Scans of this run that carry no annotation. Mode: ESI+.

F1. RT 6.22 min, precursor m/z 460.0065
56.9654	19
98.9758	100
110.9756	2
116.9861	40
128.9860	2
134.9965	11
158.9965	15
174.9734	2
177.0070	8
192.9841	2
219.0174	3
228.0365	6
237.0284	2
244.0314	5
253.0052	3
262.0418	14
314.9510	3
332.9617	21

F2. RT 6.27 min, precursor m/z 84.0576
56.0501	52
69.9502	2
84.0561	100

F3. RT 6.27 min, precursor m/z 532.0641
56.9655	100
84.9602	11
88.9373	11
98.9757	27
102.9529	6
116.9861	11
118.9476	10
120.9632	4
224.0414	5
240.0728	7
242.0520	10
258.0833	60
276.0938	13
300.0937	8
308.0657	5
316.0887	74
334.0991	22
452.1173	6

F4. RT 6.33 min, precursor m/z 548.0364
55.9350	23
72.9377	22
88.9147	28
90.9481	16
120.9406	13
125.9638	11
128.9509	11
165.9708	12
184.0054	13
216.0648	27
224.0188	44
226.0344	39
242.0293	28
244.0449	16
274.0555	68
288.0169	100
290.0328	28
306.0275	61

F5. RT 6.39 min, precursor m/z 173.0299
60.9871	9
78.9976	9
80.9932	9
90.9037	5
97.0080	11
99.0037	49
104.0090	6
122.0194	100
132.0036	17
145.0352	3
149.9403	2
150.0142	81
173.0302	4

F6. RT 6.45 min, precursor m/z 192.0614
68.9828	20
69.0704	2
82.0143	14
86.9932	34
100.0247	42
105.0036	30
110.0089	7
118.0350	10
123.9645	7
128.0194	100
133.0647	2
146.0298	15
151.0353	7
169.0347	4

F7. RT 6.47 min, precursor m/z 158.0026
56.9654	7
60.9871	6
63.0028	5
70.0658	7
78.9976	34
97.0080	100
106.9922	29
112.0761	2
120.0237	3
125.0027	76
143.0730	3
148.0182	2
158.0031	2

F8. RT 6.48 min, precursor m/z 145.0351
60.9871	16
62.9297	6
78.9976	17
93.0371	2
97.0080	22
99.0037	3
104.0089	2
121.9663	9
122.0195	100
145.0352	3

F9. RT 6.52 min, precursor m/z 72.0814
53.0392	1
55.0549	44
56.0501	1
57.0580	16
72.0814	100

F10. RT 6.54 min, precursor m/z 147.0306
55.0549	6
56.0583	6
60.9872	12
61.0113	3
64.9279	8
65.0062	3
78.9976	11
83.0690	4
88.0300	3
91.0547	5
97.0080	16
99.0037	3
102.0457	3
122.0194	5
123.9645	10
124.0151	100
142.0255	9
147.0309	6

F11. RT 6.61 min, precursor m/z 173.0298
60.9871	9
78.9976	9
80.9932	8
90.9036	3
97.0080	11
99.0037	51
104.0089	6
118.0653	3
122.0194	100
129.0574	7
132.0036	19
133.0523	18
145.0353	2
146.0600	4
150.0142	88
156.0681	2
161.0470	3
173.0294	25

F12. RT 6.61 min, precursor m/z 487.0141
56.9655	13
97.9376	6
98.9757	34
103.0545	4
116.9861	15
130.0652	100
134.9965	4
158.9964	3
177.0069	2
213.0334	3
219.0176	2
228.9000	2
231.0438	4
289.0491	4
305.0263	3
332.9617	6
342.9725	12

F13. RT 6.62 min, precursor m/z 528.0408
56.9654	15
97.9376	9
98.9757	42
103.0545	4
116.9861	19
130.0652	100
134.9965	5
158.9964	5
213.0333	4
231.0439	4
289.0491	4
305.0263	5
316.9844	4
324.9619	3
332.9615	9
342.9724	22
360.9827	3
487.0142	3

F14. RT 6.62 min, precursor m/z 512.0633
101.0087	9
116.9857	6
119.0191	12
130.0652	100
134.9961	6
143.0189	10
155.0188	3
158.9961	9
161.0294	6
177.0067	3
188.0555	3
206.0659	2
221.0505	3
230.0661	4
257.0770	3
282.9965	4
301.0071	4
316.9845	7

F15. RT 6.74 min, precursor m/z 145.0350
60.9871	14
62.9297	10
78.9976	19
93.0370	2
97.0080	29
99.0035	3
104.0089	3
121.9663	10
122.0194	100
145.0351	3

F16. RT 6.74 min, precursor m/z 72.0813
53.0393	1
55.0549	42
56.0501	1
57.0580	15
72.0814	100

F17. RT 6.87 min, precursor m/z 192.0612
56.9654	3
64.9279	4
68.9526	2
68.9827	20
82.0144	13
86.9932	32
100.0247	41
105.0036	37
110.0090	7
118.0351	14
123.0140	5
123.9644	7
128.0194	100
146.0297	16
151.0352	9
169.0346	4

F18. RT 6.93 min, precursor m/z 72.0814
53.0392	1
55.0549	44
56.0501	1
57.0580	16
72.0814	100

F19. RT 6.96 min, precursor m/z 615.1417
185.0419	12
308.0289	4
309.0367	21
471.0895	100

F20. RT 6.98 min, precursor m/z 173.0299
60.9871	10
78.9976	8
80.9932	11
90.9037	4
97.0080	9
99.0037	44
104.0090	7
122.0194	100
132.0037	20
145.0352	3
150.0142	93
173.0301	4

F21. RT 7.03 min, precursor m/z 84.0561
56.0501	60
67.0298	2
74.1027	2
78.0158	2
78.8747	2
84.0561	100

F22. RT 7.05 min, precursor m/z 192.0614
56.9655	6
68.9433	2
68.9527	3
68.9827	19
70.9810	2
82.0143	11
86.9932	32
100.0247	39
105.0036	32
105.0702	2
110.0090	9
118.0351	9
123.0139	4
123.9646	6
125.0178	3
128.0194	100
146.0298	16
151.0353	6

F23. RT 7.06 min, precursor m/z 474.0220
56.9655	23
98.9758	100
110.9758	3
116.9861	47
128.9858	3
134.9965	14
140.0019	3
158.9965	14
174.9736	3
177.0070	7
192.9843	3
200.0417	2
242.0522	6
253.0053	3
258.0471	9
276.0575	24
314.9515	3
332.9618	21

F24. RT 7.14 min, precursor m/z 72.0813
53.0393	1
55.0549	40
56.0501	1
57.0580	14
72.0814	100

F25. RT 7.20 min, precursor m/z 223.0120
56.9654	3
98.9758	6
116.9861	3
144.0442	5
145.0477	4
149.0233	2
158.9699	10
174.9848	9
176.9805	100
181.9859	4
194.9911	17
199.9965	36

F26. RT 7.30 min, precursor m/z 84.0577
56.0501	48
80.9628	3
84.0561	100

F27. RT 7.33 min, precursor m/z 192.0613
60.9583	9
68.9527	4
68.9827	28
69.0705	8
82.0143	17
86.9932	32
100.0247	41
105.0036	32
110.0089	10
118.0353	6
123.0142	4
123.9646	7
128.0193	100
134.0361	2
146.0297	19
151.0349	9
169.0348	2

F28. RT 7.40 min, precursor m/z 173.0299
60.9871	11
78.9976	9
80.9932	13
90.9037	2
97.0080	8
99.0037	49
104.0090	6
122.0194	100
132.0036	21
145.0351	3
150.0142	86
173.0302	4

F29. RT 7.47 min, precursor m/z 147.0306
55.0549	3
56.0582	5
60.9871	10
61.0113	2
64.9279	11
78.9976	12
83.0690	2
91.0547	5
97.0080	21
99.0036	4
105.0702	2
119.0493	3
119.0856	3
122.0194	5
123.9645	14
124.0151	100
142.0255	11
147.0308	8

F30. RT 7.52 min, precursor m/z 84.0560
56.0502	69
84.0562	100

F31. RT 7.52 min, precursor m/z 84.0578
56.0502	67
65.0649	3
67.0296	3
67.9853	3
84.0562	100

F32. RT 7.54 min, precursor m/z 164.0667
82.0143	15
91.0547	2
95.0496	2
100.0248	100
118.0351	33
123.0405	9
136.0757	11
141.0508	5

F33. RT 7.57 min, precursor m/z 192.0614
55.0549	18
56.9655	5
68.9828	23
82.0143	16
86.9932	30
98.9757	29
100.0247	40
105.0036	33
110.0090	10
116.9862	9
118.0351	10
128.0194	100
146.0298	16
146.0600	15
151.0352	10
158.9963	12
160.0568	6
177.0070	8

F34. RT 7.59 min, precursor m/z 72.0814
53.0392	1
55.0549	45
56.0502	1
57.0580	18
72.0814	100

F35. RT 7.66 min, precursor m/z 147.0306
55.0549	4
56.0583	4
60.9871	10
61.0113	2
64.9279	12
78.9976	12
91.0547	3
97.0080	23
99.0036	4
105.0702	4
119.0857	5
122.0194	3
123.9646	12
124.0151	100
142.0255	10
147.0309	7

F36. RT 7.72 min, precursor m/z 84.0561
52.9195	3
56.0502	59
84.0562	100

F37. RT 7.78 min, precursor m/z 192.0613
56.9655	4
68.9527	3
68.9828	18
82.0143	16
86.9932	31
100.0248	43
105.0037	32
110.0090	12
117.9662	2
118.0352	11
123.0141	5
123.9646	7
128.0195	100
146.0298	19
146.0601	4
151.0353	11
169.0347	3
177.0421	17

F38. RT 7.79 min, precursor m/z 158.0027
56.9655	8
60.9872	5
63.0028	3
67.0549	3
70.0658	5
74.9381	3
78.9976	30
89.0391	3
97.0081	100
106.9923	30
112.0761	4
113.0602	2
116.0710	2
120.0237	3
125.0027	89
130.0081	4
143.0728	3
148.0186	4

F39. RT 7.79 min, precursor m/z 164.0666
62.9906	22
71.9909	16
76.0222	4
77.0062	25
82.0143	6
100.0247	32
105.0372	100
118.0351	10
123.0405	3

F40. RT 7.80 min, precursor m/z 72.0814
53.0393	1
55.0549	42
56.0501	1
57.0580	16
72.0814	100

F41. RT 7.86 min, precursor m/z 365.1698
96.0812	4
122.0602	6
137.0472	11
151.0628	13
152.0707	100
166.0862	50
194.0811	82
199.1231	4
201.0546	5
210.0916	4
211.0865	6
212.0916	47
227.1178	7
240.0888	4
241.0972	7
255.1126	21
283.1072	4
301.1182	6

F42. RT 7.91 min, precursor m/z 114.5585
62.0245	25
64.9245	2
67.0297	6
69.0705	4
71.0297	100
72.0813	3
80.0350	5
82.0144	3
100.0248	4

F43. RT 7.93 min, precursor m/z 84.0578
56.0502	71
76.0971	4
84.0561	100

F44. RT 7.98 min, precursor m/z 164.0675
58.9984	2
62.9906	3
71.9909	2
77.0061	3
82.0143	15
100.0247	100
105.0372	14
118.0351	31
123.0405	10
141.0509	4

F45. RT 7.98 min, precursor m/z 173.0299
60.9871	11
78.9976	10
80.9932	12
90.9036	4
97.0080	9
99.0037	44
104.0090	8
122.0194	100
132.0036	21
145.0352	4
150.0142	87
173.0302	5

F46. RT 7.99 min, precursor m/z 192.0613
68.9527	3
68.9827	19
69.0704	3
82.0144	13
86.9932	23
89.0389	3
100.0247	41
105.0036	35
110.0089	10
118.0351	10
118.0415	8
123.0404	3
123.9645	6
128.0194	100
140.0296	5
146.0297	17
149.0234	4
151.0352	9

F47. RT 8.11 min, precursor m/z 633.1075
164.0620	6
165.0699	14
192.0568	12
193.0648	5
220.0520	11
221.0596	9
248.0466	19
249.0543	8
251.0339	7
276.0414	8
277.0493	8
280.0362	8
294.0517	10
304.0364	5
305.0444	6
326.0417	8
337.0703	100
365.0653	7

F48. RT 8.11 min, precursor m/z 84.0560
56.0502	60
57.9883	3
65.0182	3
84.0562	100

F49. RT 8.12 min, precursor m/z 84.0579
55.1233	3
56.0502	64
73.4801	3
75.2287	4
84.0561	100

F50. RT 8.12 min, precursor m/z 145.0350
60.9871	14
62.9297	16
75.0267	4
78.9976	15
89.0390	11
93.0371	6
97.0080	27
99.0037	3
103.9558	2
104.0089	3
121.9663	18
122.0194	100
145.0351	6

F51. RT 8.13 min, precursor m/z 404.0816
65.0392	5
91.0547	59
119.0494	49
147.0440	39
157.0108	11
175.0389	47
205.0345	8
207.0651	100
221.0294	4
222.0374	4
224.0530	7
229.0470	22
239.0762	8
283.0659	10
301.0554	16
301.0757	5
319.0659	10
337.0770	5

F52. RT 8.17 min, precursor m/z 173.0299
60.9871	9
78.9976	10
80.9932	10
97.0080	14
99.0037	49
104.0090	6
122.0194	100
132.0037	19
145.0352	4
150.0142	88
173.0301	5

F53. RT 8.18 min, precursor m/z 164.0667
62.9905	3
77.0061	3
82.0143	15
91.0547	4
95.0496	2
100.0247	100
105.0371	13
118.0351	37
121.0286	2
123.0404	12
136.0757	12
141.0509	5
149.0231	5
164.0706	6

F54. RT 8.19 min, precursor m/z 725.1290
65.0393	5
90.8722	4
91.0547	35
119.0493	47
132.0206	4
146.0364	5
147.0441	25
149.0234	4
157.0400	3
164.0467	4
174.0312	8
175.0388	31
179.0701	7
192.0419	9
207.0651	100
225.0138	6
254.0165	9
269.0395	31

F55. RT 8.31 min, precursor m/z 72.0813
53.0392	1
55.0549	41
56.0501	1
57.0580	15
72.0814	100

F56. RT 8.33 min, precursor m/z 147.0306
55.0549	3
56.0583	3
60.9871	10
64.9279	12
78.9976	12
91.0547	6
97.0080	18
99.0036	3
119.0493	2
122.0194	5
123.9645	14
124.0151	100
142.0255	10
147.0309	10

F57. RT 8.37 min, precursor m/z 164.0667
82.0143	16
100.0247	100
105.0371	5
118.0351	33
123.0405	11
141.0508	5

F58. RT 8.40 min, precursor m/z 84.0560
51.0078	3
56.0502	75
67.0297	3
84.0561	100

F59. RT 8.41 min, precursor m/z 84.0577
53.9870	4
56.0502	68
60.0107	4
75.0717	4
84.0561	100

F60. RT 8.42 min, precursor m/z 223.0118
107.0496	2
114.0376	4
158.9700	8
162.0311	5
174.9849	8
176.9806	100
181.9858	4
190.0259	3
194.9911	17
199.9965	37
207.0290	2

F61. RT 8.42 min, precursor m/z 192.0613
56.9655	3
64.9279	2
68.9527	4
68.9827	19
82.0143	13
86.9932	29
100.0248	40
105.0036	28
110.0089	8
117.0575	2
118.0351	9
123.0140	4
123.9643	4
128.0194	100
146.0298	14
151.0352	12
169.0346	2

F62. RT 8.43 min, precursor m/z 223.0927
71.9908	6
114.0374	9
140.9593	3
158.9700	11
162.0311	3
174.9849	8
176.9805	100
178.0355	2
181.9857	4
190.0260	3
194.9911	14
199.9965	38

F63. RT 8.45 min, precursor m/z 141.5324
55.0549	100
58.9985	8
72.9378	4
77.0089	6
78.9677	34
82.0143	6
98.0310	7
100.0247	24
102.9702	7
112.0414	6
115.0117	4
117.9810	6
118.0351	7
120.9806	25
130.0248	8
135.9914	14
136.9577	4
138.9909	10

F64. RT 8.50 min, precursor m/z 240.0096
53.0392	4
55.0549	76
56.9655	3
65.0062	5
71.9909	58
78.9676	3
99.0036	3
114.0375	26
119.0527	27
142.9754	5
144.9910	42
168.0069	5
171.0066	4
181.0273	34
199.0379	100
217.7523	3
222.0537	10
240.0102	69

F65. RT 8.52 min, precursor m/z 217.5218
55.0549	100
56.9655	82
61.0113	9
71.9909	32
97.0144	6
97.9376	32
102.9528	20
114.0375	19
118.9476	6
119.0527	8
119.9013	23
119.9191	7
120.9632	9
134.9246	7
138.0259	7
152.9351	9
165.0098	7
197.0089	22

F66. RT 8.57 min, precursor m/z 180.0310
55.0549	16
56.9655	100
71.9909	25
73.9867	26
97.9918	14
114.0375	24
116.0022	9
116.0333	23
119.0527	3
121.0485	3
134.0126	2

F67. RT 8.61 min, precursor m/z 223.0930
114.0375	4
158.9699	8
174.9848	9
176.9806	100
181.9859	3
194.9911	16
199.9965	35

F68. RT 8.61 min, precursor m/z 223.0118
114.0375	3
156.9743	2
158.9699	10
174.9849	9
176.9806	100
181.9857	3
194.9911	15
199.9965	37

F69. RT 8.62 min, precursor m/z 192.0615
56.9655	3
68.9527	3
68.9828	16
79.0547	3
82.0143	8
86.9932	29
100.0247	39
105.0036	30
105.0702	2
108.0890	2
110.0089	11
118.0351	11
123.0139	3
123.9645	4
128.0194	100
146.0297	18
151.0352	12
169.0345	3

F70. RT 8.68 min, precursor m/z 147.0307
56.0583	2
60.9872	9
64.9279	12
78.9976	11
97.0080	18
99.0037	3
122.0194	4
123.9645	12
124.0151	100
142.0255	10
147.0308	10

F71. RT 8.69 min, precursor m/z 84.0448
56.0502	22
71.0699	1
84.0450	100

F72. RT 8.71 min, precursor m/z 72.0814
53.0392	1
55.0549	46
56.0501	1
57.0580	16
72.0814	100

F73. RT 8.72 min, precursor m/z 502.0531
56.9655	32
98.9758	100
110.9756	2
116.9861	43
134.9966	11
140.0018	6
158.9965	13
177.0068	7
192.9843	3
228.0728	5
246.0833	3
253.0055	5
270.0829	3
286.0782	25
304.0887	32
314.9512	5
332.9616	21
355.9773	2

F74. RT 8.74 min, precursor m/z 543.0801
56.9655	31
98.9758	100
110.9757	2
116.9862	38
128.9862	3
134.9966	8
140.0019	3
158.9966	8
177.0070	5
228.0731	3
270.0833	3
286.0782	23
304.0887	25
314.9515	2
327.1050	3
332.9618	20
355.9775	3

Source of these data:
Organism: Arabidopsis thaliana
Mass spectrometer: Q Exactive
Study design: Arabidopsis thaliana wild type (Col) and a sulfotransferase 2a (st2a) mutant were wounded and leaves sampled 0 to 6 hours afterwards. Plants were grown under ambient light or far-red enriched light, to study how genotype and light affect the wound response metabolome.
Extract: methanol-water (1:1)
Treatment: wounding
Time: 6 h after wounding
Setting: ambient light
Material: leaves
Genotype: sulfotransferase 2a mutant
Method: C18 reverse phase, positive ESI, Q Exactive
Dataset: Athaliana WT mutant 0-6h positive mode
